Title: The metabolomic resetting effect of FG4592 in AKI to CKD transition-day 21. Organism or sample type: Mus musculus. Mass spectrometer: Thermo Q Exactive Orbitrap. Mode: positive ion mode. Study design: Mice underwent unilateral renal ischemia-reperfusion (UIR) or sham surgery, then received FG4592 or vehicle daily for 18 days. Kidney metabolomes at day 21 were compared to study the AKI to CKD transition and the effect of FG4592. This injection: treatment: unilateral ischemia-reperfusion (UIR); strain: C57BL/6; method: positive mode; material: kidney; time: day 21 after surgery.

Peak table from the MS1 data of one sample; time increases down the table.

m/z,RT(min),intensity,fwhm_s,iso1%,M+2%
187.1,11.06,2.7e5,6,-,-
222.1,11.06,2.4e5,9,-,-
125.1,11.06,2.0e5,24,-,-
335.2,11.08,1.1e6,6,20,-
136.1,11.08,9.2e5,30,-,-
112.0,11.08,7.7e5,6,-,-
140.1,11.08,6.3e5,8,-,-
94.0,11.08,6.3e5,335,-,-
130.1,11.08,5.8e5,8,-,-
317.2,11.08,5.4e5,9,-,-
200.2,11.08,4.4e5,12,-,-
156.0,11.08,3.4e5,39,-,-
114.1,11.11,1.6e6,26,-,-
128.1,11.11,7.7e5,11,-,-
144.1,11.11,6.9e5,24,12,-
194.1,11.11,6.3e5,21,-,-
199.2,11.11,5.7e5,21,-,-
110.5,11.11,4.5e5,42,-,-
179.1,11.13,4.2e6,6,-,-
171.1,11.13,2.1e6,13,13,-
362.2,11.13,9.9e5,4,-,-
325.2,11.13,6.4e5,9,-,-
141.1,11.13,4.5e5,12,-,-
158.1,11.13,4.5e5,23,-,-
156.1,11.13,3.6e5,12,-,-
313.2,11.13,2.7e5,6,-,-
135.1,11.13,2.5e5,14,-,-
316.3,11.13,2.3e5,15,-,-
169.1,11.13,2.3e5,18,-,-
118.1,11.16,3.6e6,6,7,26
190.1,11.16,2.4e6,8,5,3
150.0,11.16,1.4e6,8,-,-
160.1,11.16,5.5e5,9,-,-
146.1,11.16,3.3e5,18,-,-
162.1,11.16,2.3e5,134,-,-
216.2,11.18,8.1e5,9,-,-
130.1,11.18,6.3e5,32,18,-
89.5,11.18,3.9e5,212,-,-
198.2,11.18,2.3e5,9,-,-
100.1,11.18,2.3e5,24,-,-
